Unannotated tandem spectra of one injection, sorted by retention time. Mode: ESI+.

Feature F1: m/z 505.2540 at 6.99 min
123.0814:100 112.1105:61 358.7341:58 447.2367:55 408.2347:42 263.1239:36 443.2782:36 488.2958:34 293.1473:33 280.1550:32 107.0862:32 445.2183:32 221.1166:31 487.3265:30 169.1239:30 346.3021:30 368.2870:30 459.2813:29 277.1444:28 231.1112:28 267.2140:28 487.2517:27 307.1342:26 412.2601:26 488.3388:26 95.0844:25 329.2212:25 209.1299:25

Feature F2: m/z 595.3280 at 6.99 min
577.3721:100 577.2993:66 400.7072:61 381.1962:58 397.3093:57 578.3315:56 481.2801:48 337.1916:43 367.1423:43 577.3233:42 538.3318:41 379.1459:40 577.4212:40 123.0822:38 151.0742:38 211.1600:38 562.3010:38 241.1616:37 424.2542:37 499.2234:37 379.1758:35 484.3060:35 143.1333:35 436.2070:35 364.2145:34 520.6568:34 578.2345:34 237.2373:34

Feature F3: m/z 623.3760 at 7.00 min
290.2173:100 579.3378:99 606.4012:89 316.1276:83 605.4337:81 499.5961:79 135.0859:78 364.2425:74 587.3176:70 606.3105:68 123.0799:65 208.1156:61 554.2735:59 428.2506:58 564.3157:55 576.3447:55 359.2047:53 579.4041:53 429.2766:52 325.2499:51 409.2596:50 423.2451:50 478.7901:50 112.1159:48 156.0796:48 395.2952:48 556.7534:48 605.3021:48

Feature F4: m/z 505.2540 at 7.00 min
487.2668:100 446.2578:64 112.1124:64 123.0783:60 413.7238:58 237.1253:54 317.1939:53 447.2668:51 347.1867:50 488.3343:48 488.2674:46 216.1438:42 275.1639:41 487.2971:41 497.3188:39 294.2575:39 445.2252:38 155.1078:38 361.2042:38 444.2837:38 445.2429:37 420.2360:36 448.1593:36 149.0999:35 429.2813:34 434.3197:34 447.2316:34 192.1105:33

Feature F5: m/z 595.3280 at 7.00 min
282.1337:100 578.3369:94 368.6794:94 209.1214:89 578.3624:85 577.4110:84 112.1124:80 535.2933:78 578.4380:73 439.2032:72 376.1434:69 578.2888:69 537.2997:63 497.2681:60 374.2065:57 560.2227:56 587.8163:52 448.2483:51 323.1290:50 330.1549:50 499.2557:50 421.3284:48 434.2242:48 565.2756:48 291.1992:47 577.3189:47 577.3970:46 135.0828:46

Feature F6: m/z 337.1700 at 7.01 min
319.1891:100 319.2489:61 165.0963:53 319.2819:45 121.1007:38 280.1675:37 109.1025:35 176.0602:32 107.0858:26 187.1668:26 177.1349:23 83.0585:22 119.0977:22 133.1045:22 111.0082:21 279.1859:21 218.1876:20 175.1103:20 243.7403:20 121.1083:19 320.1906:19 149.1067:19 223.0975:19 279.1467:18 123.0850:17 109.0700:16 148.1150:16 250.1867:16

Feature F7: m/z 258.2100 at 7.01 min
198.2231:100 143.0831:35 176.0746:35 158.0977:24 119.0848:23 172.1270:18 96.0979:18 91.0572:16 131.0583:16 146.0976:14 135.0993:14 201.1338:14 156.0961:13 188.0777:13 157.1016:13 105.0657:12 184.1197:12 199.2316:12 81.0713:11 202.1495:11 173.1221:11 129.0664:11 202.0709:11 91.0616:10 172.1099:10 110.1005:10 142.0746:10 157.1100:10

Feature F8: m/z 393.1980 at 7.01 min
375.2209:100 305.2116:62 295.1508:47 263.1343:36 335.1806:35 375.2483:33 331.2321:32 121.1056:29 209.1239:27 123.0819:26 280.2364:26 333.2055:26 193.0914:24 376.2268:23 145.1034:23 305.1728:22 193.1201:22 375.2865:22 123.1201:21 195.0109:20 137.0937:20 310.2142:20 265.1902:19 333.2209:19 353.2148:19 183.1011:19 197.0915:19 375.1842:19

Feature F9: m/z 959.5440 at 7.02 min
959.5386:100 441.3649:4 423.3712:4 442.3827:4 615.4017:2 616.3861:2 424.3754:2 441.4018:2 405.3584:1 321.0852:1 616.4113:1 423.3549:1 599.3845:1 310.1802:1 942.8663:1 457.3412:1 859.4297:1 941.4902:1 421.3455:1 498.2053:1 701.7671:1 859.6275:1 647.2440:1 137.0630:1 512.6533:1 813.4537:1 229.1113:1 559.1094:1

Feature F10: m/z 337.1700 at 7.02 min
123.0786:100 319.2770:75 121.1008:61 178.0848:51 320.2270:50 319.2574:47 320.2581:47 95.0930:46 223.1307:45 319.1909:44 277.1829:42 319.2043:42 337.1681:40 209.1172:38 292.1982:38 107.0868:38 108.0630:36 238.1838:33 135.0817:31 249.1882:31 209.0936:28 109.0600:28 147.1200:28 151.1028:28 257.2098:28 264.1666:27 177.1272:26 137.0960:25

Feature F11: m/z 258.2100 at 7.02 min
198.2210:100 174.1248:56 159.1161:54 148.1260:53 131.0837:52 212.1549:48 187.1308:46 143.0866:43 133.0987:43 217.1004:42 150.1368:42 91.0578:42 155.0879:41 201.1550:41 131.0921:38 93.0676:36 109.1076:36 117.0705:35 243.1534:34 160.1182:33 168.0974:33 81.0702:30 173.0992:30 189.1630:30 200.1431:29 134.0569:28 145.0907:28 147.1107:28

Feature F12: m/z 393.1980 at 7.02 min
375.2229:100 121.1030:74 333.1715:61 335.1906:50 347.2213:46 235.1409:46 376.2202:44 165.0590:42 263.1325:42 305.2119:41 348.2273:41 156.0463:39 123.0804:39 333.2044:37 305.2010:36 165.0878:36 139.0759:34 221.1400:34 238.1532:34 335.2164:34 312.2575:33 179.0644:30 207.1128:30 253.1125:30 253.1438:30 336.2213:30 147.0858:28 119.0830:28

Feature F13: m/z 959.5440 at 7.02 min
959.5391:100 423.3624:5 615.4067:5 441.3716:4 633.3998:2 321.0851:2 632.2860:2 917.4741:2 813.7347:1 149.1392:1 580.3466:1 476.3373:1 880.4868:1 826.3864:1 605.4455:1 229.1577:1 775.4401:1 357.1115:1 379.3077:1 173.1364:1 700.3660:1 779.7224:1 210.1180:1 224.1326:1 474.7338:1 851.9924:1 571.8403:1 457.3500:1

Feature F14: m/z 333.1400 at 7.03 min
151.1235:100 316.2331:100 288.2385:98 233.2095:76 293.1751:69 273.1516:57 251.1519:53 316.2187:53 233.1989:51 127.0654:47 293.1863:41 316.2017:38 295.1872:35 137.0936:35 189.1351:31 206.1224:29 277.1399:29 201.1254:29 101.0288:27 81.0719:26 221.0815:26 233.1312:26 234.1057:26 294.1888:26 287.2303:25 275.1576:24 163.1073:24 219.1400:24

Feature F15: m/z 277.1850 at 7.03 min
93.0695:100 107.0888:76 91.0515:62 135.1182:60 119.0856:59 107.0824:54 95.0881:52 135.0831:49 105.0683:46 121.1050:42 123.0826:42 117.0702:42 109.1027:41 81.0812:37 122.1060:34 165.1278:33 277.1885:32 133.1015:31 201.0509:31 109.0630:31 91.0569:30 79.0533:30 233.2175:30 79.0592:30 141.0819:28 176.1104:28 234.1378:28 175.1120:27

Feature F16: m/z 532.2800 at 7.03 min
104.1073:100 532.2722:94 184.0748:83 245.1460:20 445.2650:18 112.1173:16 123.0790:14 515.2903:13 86.0991:12 346.2540:11 346.7690:9 105.1134:9 373.1708:8 515.2637:8 514.3129:8 143.0805:8 514.2936:8 421.2188:7 149.1056:7 97.1055:7 151.1100:7 174.0982:7 186.1008:7 152.1086:6 515.3245:6 112.1047:6 216.1791:6 306.1802:6

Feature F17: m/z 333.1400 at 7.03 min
316.2279:100 293.1764:68 273.1462:58 134.1060:42 133.1028:41 275.1201:38 315.2308:35 95.0864:33 151.1263:32 251.1511:32 288.2395:26 137.1002:26 131.0897:25 252.2145:25 123.1212:24 221.0849:24 111.0778:23 150.1130:23 271.1573:23 315.2467:22 233.2053:22 205.1638:21 205.1281:21 147.1205:21 277.1096:20 252.2367:20 288.2249:19 316.1862:19

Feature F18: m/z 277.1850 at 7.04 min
105.0699:100 107.0878:92 93.0741:77 95.0885:73 123.0849:72 201.0446:64 234.1427:59 91.0566:57 121.0989:52 232.1705:48 93.0684:46 137.0960:44 145.0979:43 79.0560:43 81.0715:43 121.0649:37 157.1100:36 133.1002:35 161.1315:33 147.1185:33 91.0495:32 135.1150:30 149.0961:30 190.1565:27 109.0980:27 260.2120:27 259.1720:26 109.1049:26

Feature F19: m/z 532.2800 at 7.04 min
532.2843:100 184.0753:90 104.1080:48 515.3100:29 515.2647:26 472.2377:22 123.0821:18 514.2897:17 473.2692:16 104.1175:15 475.2326:13 414.2666:13 325.1364:13 194.1158:12 514.3142:12 491.2414:11 515.3810:10 112.1127:10 445.2680:10 267.1662:10 475.2768:10 180.1390:9 223.1617:9 414.7217:9 260.1386:9 378.1404:9 182.1213:8 515.4114:8

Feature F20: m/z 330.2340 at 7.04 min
116.0709:100 270.2430:72 271.2457:10 117.0748:3 74.0602:2

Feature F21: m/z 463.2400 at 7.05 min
375.2515:100 446.2732:74 446.2255:60 445.2573:57 405.2187:45 403.2151:42 445.3087:34 445.2370:33 361.2348:32 401.2765:31 405.2379:30 112.1161:30 277.1420:28 181.0857:28 338.6708:28 151.1169:27 231.1387:27 405.2044:27 193.1313:26 272.1718:26 294.1579:26 446.3215:26 375.2629:25 360.1951:25 111.0500:25 381.1624:24 207.1018:24 293.1390:24

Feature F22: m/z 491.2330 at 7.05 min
429.2674:100 403.2314:61 123.0838:46 233.1233:41 473.2741:39 473.3421:32 333.1674:31 298.9742:31 433.2331:31 324.2323:30 333.1775:30 403.2553:28 456.2690:27 430.3129:27 253.1680:27 177.0906:24 404.2556:24 429.3012:23 323.1872:23 431.2171:23 135.1234:23 474.3504:23 109.0642:22 474.3695:22 388.2747:22 345.2313:21 335.1530:21 212.1178:21

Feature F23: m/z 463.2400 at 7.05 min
445.3453:100 375.2488:99 401.2598:93 277.1408:75 363.1320:73 292.2045:70 445.2542:62 293.1391:62 190.1267:58 401.2784:58 405.2495:57 335.1855:55 403.2362:55 112.1113:54 233.1188:54 403.2125:52 321.1508:51 405.2264:50 253.1053:48 381.0429:45 245.1298:45 112.1193:44 405.2109:43 261.1411:42 251.1262:39 401.2386:39 446.3245:38 418.2737:37

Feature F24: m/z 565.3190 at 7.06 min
547.3074:100 89.0630:75 523.8423:70 480.8062:68 557.3110:67 525.3164:64 395.1125:59 560.9344:58 395.2106:54 113.1137:53 547.2852:53 365.1949:52 254.1892:49 547.3739:47 405.7543:46 513.2929:45 529.2978:45 548.2888:45 548.3973:45 123.1203:45 135.1151:45 193.0856:43 336.1882:42 112.1110:41 322.2032:40 521.3206:39 212.0841:38 357.9242:38

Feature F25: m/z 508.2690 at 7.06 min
491.2940:100 490.3216:51 491.2528:48 281.1220:47 490.3642:45 112.1085:42 337.1606:42 113.0608:41 342.2339:41 340.7381:38 405.2461:38 165.0887:36 491.3183:36 409.2776:35 490.2319:35 288.2080:35 490.2457:35 388.2063:34 494.9282:32 446.2342:32 309.1611:31 323.1835:29 248.1122:29 346.1669:29 491.3383:29 235.1398:28 249.1885:28 326.2176:28

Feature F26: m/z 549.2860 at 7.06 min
549.2794:100 532.4035:13 154.0884:10 531.3296:10 112.1094:9 532.2845:8 532.2253:8 468.2133:7 492.2435:7 120.0934:6 450.2389:6 508.8511:6 336.3325:6 133.1030:6 531.3891:6 513.3777:6 491.2569:5 532.3148:5 123.0788:5 532.3466:5 531.2948:5 121.1076:5 451.2762:5 491.2924:5 184.0754:5 192.1466:4 487.3013:4 532.2674:4

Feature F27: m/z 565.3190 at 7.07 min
547.3695:100 557.3418:71 548.2683:66 112.1129:56 483.2281:51 254.2244:41 110.1026:40 393.1594:40 184.0768:38 521.2773:36 505.2819:35 548.3193:34 454.3012:34 112.1197:33 367.2448:33 537.2828:32 557.3185:32 478.2789:32 305.6707:31 519.3310:31 548.3472:31 212.1202:30 393.1802:30 347.2181:30 517.2955:30 488.2748:29 350.2037:28 141.1514:28

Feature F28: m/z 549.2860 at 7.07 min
549.2867:100 112.1105:7 532.2557:7 491.2778:7 531.3007:6 212.1716:5 319.2239:5 513.3083:5 269.1645:5 182.0815:4 232.1483:4 531.2546:4 532.2952:4 357.2145:4 489.2551:4 119.0833:4 303.1735:4 306.2111:4 340.1975:4 223.1017:4 136.1225:4 289.1500:4 342.7088:4 135.0861:3 379.1832:3 210.1143:3 163.1243:3 334.1704:3

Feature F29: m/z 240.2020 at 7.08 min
95.0846:100 95.0908:61 81.0704:43 109.0999:42 71.0859:30 109.1085:24 123.1184:22 83.0863:20 67.0543:19 183.1788:18 85.1012:15 185.1351:9 91.0571:8 183.1629:7 159.1227:7 185.1248:7 123.1259:6 226.0777:6 183.1898:6 71.0948:5 169.0968:5 210.1342:5 171.0976:5 182.0987:5 154.0718:5 181.0986:5 101.0391:5 57.0411:5

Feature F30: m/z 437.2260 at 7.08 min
127.1226:100 419.2428:64 123.0827:53 420.2466:49 379.2379:43 419.3326:39 363.2999:38 112.1141:31 281.1319:29 377.2805:29 143.0789:27 356.2099:27 377.2404:26 420.2116:25 420.2763:25 356.1970:25 251.1258:25 419.2897:25 407.2640:24 123.0760:24 349.2319:23 119.0915:23 212.2098:23 400.2792:22 293.1786:21 194.1021:21 306.1812:21 121.1020:20

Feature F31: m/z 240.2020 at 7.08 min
95.0867:100 109.1009:50 109.1078:31 81.0708:27 71.0860:21 123.1173:20 85.1025:17 67.0540:15 57.0711:14 110.1070:12 183.1714:11 123.1258:10 184.1116:9 198.1365:8 157.1010:8 97.1006:8 58.0655:8 183.1781:7 165.1676:6 85.0978:6 83.0837:5 225.1536:5 226.1088:5 86.1056:5 170.1011:5 93.0748:4 185.1197:4 211.1121:4

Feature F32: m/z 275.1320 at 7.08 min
145.1001:100 107.0874:82 150.1207:79 91.0585:69 135.0794:68 111.0837:65 174.1518:61 77.0361:58 149.0931:56 157.1006:56 175.1149:56 246.1344:55 125.0966:51 143.0841:50 149.0585:50 149.1050:50 134.1076:47 261.1526:47 150.1105:45 205.1003:42 137.0643:40 147.1133:40 203.1370:40 160.0834:39 145.1078:39 105.0712:38 144.0918:38 174.1437:38

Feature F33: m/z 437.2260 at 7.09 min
127.1251:100 419.2349:63 420.2838:60 379.2445:50 363.3172:44 189.1718:40 107.0908:39 121.1023:38 379.2068:37 95.0870:37 363.2983:37 265.1385:36 393.2593:35 392.2516:34 207.1368:33 378.2378:33 189.1642:33 171.1194:30 207.0995:30 112.1189:30 419.2692:28 137.0584:28 309.1772:28 275.1282:28 419.2878:27 419.3372:27 350.2772:27 109.1104:27

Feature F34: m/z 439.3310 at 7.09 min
421.3470:100 271.2095:54 189.1650:42 177.1662:42 159.1165:40 121.1006:40 173.1338:38 187.1496:36 255.2141:36 161.1333:35 422.3526:34 95.0851:33 119.0865:31 149.1315:29 267.2099:29 107.0889:27 147.1171:26 145.1059:26 201.1649:26 107.0833:25 175.1501:24 227.1837:24 245.1899:24 273.2220:24 367.3043:22 215.1799:21 285.2225:21 133.1046:21

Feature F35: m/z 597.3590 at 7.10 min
403.3354:100 579.3703:77 421.3469:74 177.1654:34 253.1980:30 404.3434:28 273.2199:28 189.1656:27 255.2124:23 580.3805:23 227.1796:20 163.1512:19 109.1021:18 267.2166:18 149.1350:17 213.1676:17 403.3545:17 245.1995:16 422.3665:15 239.1836:14 121.1004:12 271.2043:12 161.1316:12 159.1204:11 173.1315:11 185.1324:11 281.2226:11 215.1813:11

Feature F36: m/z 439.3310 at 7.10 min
421.3489:100 189.1646:58 95.0863:55 271.2049:54 161.1332:47 121.1020:44 107.0867:42 245.1917:41 159.1183:39 187.1505:36 177.1635:35 149.1315:34 422.3518:33 267.2136:30 119.0873:30 215.1835:30 201.1675:28 147.1152:28 227.1788:28 123.1188:27 255.2123:27 273.2271:27 327.2705:25 109.1061:25 163.1502:25 173.1316:25 285.2204:25 199.1497:24

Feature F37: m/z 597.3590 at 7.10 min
403.3364:100 421.3496:97 579.3590:65 580.3714:51 273.2206:48 149.1346:47 404.3427:31 189.1669:28 227.1810:27 579.3808:26 267.2101:24 161.1344:24 145.1044:24 422.3519:22 271.2064:22 175.1493:22 159.1187:21 177.1609:21 187.1484:20 241.1936:20 163.1479:18 109.1060:18 215.1780:17 121.1018:17 245.1902:15 224.1701:15 267.2224:14 253.2008:14

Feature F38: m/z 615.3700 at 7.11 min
421.3459:100 615.3663:95 422.3587:28 597.3785:27 439.3660:23 598.3879:21 175.1474:17 597.3428:17 147.1180:15 177.1630:15 267.2164:15 163.1489:14 403.3435:14 597.4232:14 598.4244:13 403.3301:13 213.1633:12 219.1756:12 189.1646:11 259.2120:11 269.2202:11 490.2388:10 191.1800:10 112.1096:10 184.0786:10 271.2114:10 255.2181:9 216.1880:9

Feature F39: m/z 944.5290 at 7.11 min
440.3643:100 441.3665:82 439.3576:55 422.3507:50 442.3682:41 598.3817:30 600.3851:28 599.3932:27 423.3523:24 423.3658:23 600.4111:19 424.3647:16 421.3465:14 616.3949:12 618.4046:11 424.3827:10 617.4141:9 597.3821:8 615.3905:8 443.3842:7 600.4272:7 306.0925:7 798.4771:7 333.1892:6 797.4450:6 601.3894:6 833.9805:5 383.3163:5

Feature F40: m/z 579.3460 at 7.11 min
562.3907:100 520.3320:90 362.1824:86 403.3370:72 435.2468:62 519.2722:62 102.0912:61 112.1100:60 268.2018:60 365.1931:58 356.0433:58 561.3991:57 562.2966:57 227.1823:54 467.3415:54 311.2597:53 354.2632:53 358.7313:53 548.3723:53 318.2021:52 561.3583:51 147.1263:50 390.7268:49 333.1660:49 403.2094:49 293.2120:48 325.1714:48 383.2087:48

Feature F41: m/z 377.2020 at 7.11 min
359.2202:100 289.2227:88 249.1467:80 315.2213:63 135.0801:61 277.2289:56 319.2068:54 291.1339:53 273.1923:51 123.0794:49 360.3083:48 359.3150:42 327.8640:41 296.1967:39 191.1502:38 207.0950:37 290.2321:36 148.1095:36 107.0954:36 295.2418:33 179.0698:33 229.1208:32 258.1734:32 296.2635:32 319.1563:32 190.1417:32 277.1461:30 125.0605:30

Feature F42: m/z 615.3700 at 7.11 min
421.3445:100 422.3469:59 597.3867:46 598.3862:40 439.3626:36 149.1328:32 163.1484:29 229.1997:27 159.1191:22 599.3726:22 253.2044:22 579.4326:21 95.0898:20 213.1672:20 215.1799:20 579.3771:20 362.2491:19 481.0876:19 403.3323:19 469.2714:19 161.1046:19 420.3484:19 421.2348:19 461.2668:19 597.2852:19 219.1747:19 257.2297:19 534.7545:18

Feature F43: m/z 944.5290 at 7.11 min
440.3576:100 441.3672:85 442.3713:71 944.5179:59 423.3593:50 598.3853:43 600.3953:36 422.3566:34 439.3693:27 617.4015:27 424.3624:24 599.3943:23 421.3445:21 618.4165:20 439.3542:17 422.3376:16 798.4686:13 441.3458:11 460.4038:11 423.3759:11 599.3786:11 616.3785:10 633.3976:10 205.1676:9 425.3730:9 600.3559:9 878.4170:8 598.4086:8

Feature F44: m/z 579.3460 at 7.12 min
112.1159:100 521.3693:70 390.3047:67 342.8277:64 562.4009:56 201.1192:55 562.3315:55 162.1444:54 415.3374:54 561.3146:51 251.1467:50 293.0942:50 295.1708:50 522.3372:49 331.0740:47 422.2081:47 137.0573:46 297.1915:44 192.1104:43 364.2415:43 208.2101:42 562.3566:41 123.0939:41 520.2901:40 187.1188:40 377.2266:40 389.1988:40 561.3911:39

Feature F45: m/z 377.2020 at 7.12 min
319.1878:100 359.2203:64 295.2396:56 289.2150:43 295.2568:40 360.2151:32 318.1737:31 207.1022:28 331.2461:25 109.0695:24 277.1558:22 317.1700:22 171.0760:22 176.1234:22 249.1116:22 360.2295:21 233.1613:21 337.1801:20 97.0733:20 139.1169:19 359.1871:18 277.2383:18 177.0946:18 235.1091:18 163.0687:18 319.1427:18 83.0536:18 149.0939:18

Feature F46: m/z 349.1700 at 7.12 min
261.1832:100 331.1880:74 107.0885:26 303.1954:23 287.2001:20 262.1842:18 291.1564:13 332.1963:13 267.1258:12 292.1669:11 287.2149:10 175.1146:10 304.1971:10 209.1336:9 123.0806:9 136.0825:9 278.1896:9 123.1139:9 278.2241:9 133.0999:8 332.2157:8 257.1530:8 109.0665:8 137.0975:7 217.1206:7 193.0869:7 267.2104:7 84.0474:7

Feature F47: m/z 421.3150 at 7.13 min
403.3306:100 403.2456:48 321.2519:47 359.2560:41 403.2155:36 363.2141:36 163.1490:33 235.1324:33 133.1016:29 375.2503:29 112.1108:29 403.3441:29 340.2077:28 359.2170:25 360.2578:24 293.1798:24 359.2372:24 361.1949:24 293.1456:24 109.0984:23 189.1654:23 241.1339:22 365.2018:22 183.1120:21 133.1127:21 334.2023:21 243.1771:20 174.1490:19

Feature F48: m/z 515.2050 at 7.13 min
498.3224:100 387.2155:98 112.1090:94 440.6893:92 498.3559:91 469.3563:89 433.2530:89 455.2165:86 217.0924:81 271.1233:81 332.1820:81 427.2104:80 435.3156:78 131.0937:77 451.0159:77 251.0871:76 120.0822:75 165.0912:75 433.1727:75 454.2936:75 497.2556:74 458.2596:71 403.2572:70 216.1807:68 187.1353:67 498.4269:67 458.7717:66 497.2977:66

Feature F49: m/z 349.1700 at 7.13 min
261.1835:100 331.1844:54 303.1983:48 331.2008:25 267.1275:25 287.2019:22 134.0994:19 123.0798:18 291.1983:17 173.1396:15 349.1687:15 291.1545:13 292.1709:12 262.1891:11 249.1944:11 121.1043:11 304.2016:10 204.1512:10 287.1904:10 122.1060:10 267.2064:10 291.1836:10 314.0747:10 137.0932:9 290.1581:9 266.1450:9 249.1500:9 332.1967:8

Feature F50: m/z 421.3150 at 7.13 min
403.3333:100 293.1714:74 363.2174:64 404.2422:64 333.2408:62 361.2011:61 235.1379:53 363.1779:52 112.1173:41 319.2278:38 403.2135:36 404.2203:32 334.2545:32 321.2549:31 403.2578:30 109.1061:29 339.2168:29 361.2333:29 95.0860:29 333.2098:27 360.2665:27 340.2080:27 221.1118:26 359.2487:26 359.2232:24 138.0945:24 385.1780:24 223.0973:23

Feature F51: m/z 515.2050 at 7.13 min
497.3068:100 370.2544:97 498.2826:90 495.2953:78 276.1852:77 112.1122:76 498.3186:71 498.3586:70 125.1081:67 497.3285:67 137.0981:64 105.0306:63 155.1071:63 498.2582:61 279.1811:60 303.2026:60 401.1848:59 457.2142:59 474.2572:57 259.1840:56 453.2227:56 169.0851:55 451.2410:54 293.1371:53 395.8943:52 125.0983:51 245.1992:51 486.3372:51

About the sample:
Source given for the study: cover crops
Preparation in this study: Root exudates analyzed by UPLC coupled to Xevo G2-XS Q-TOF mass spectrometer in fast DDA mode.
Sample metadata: material: root exudate
Title: CoverCrop RootExudates LCMS/MS DDA
Tags: cover crops
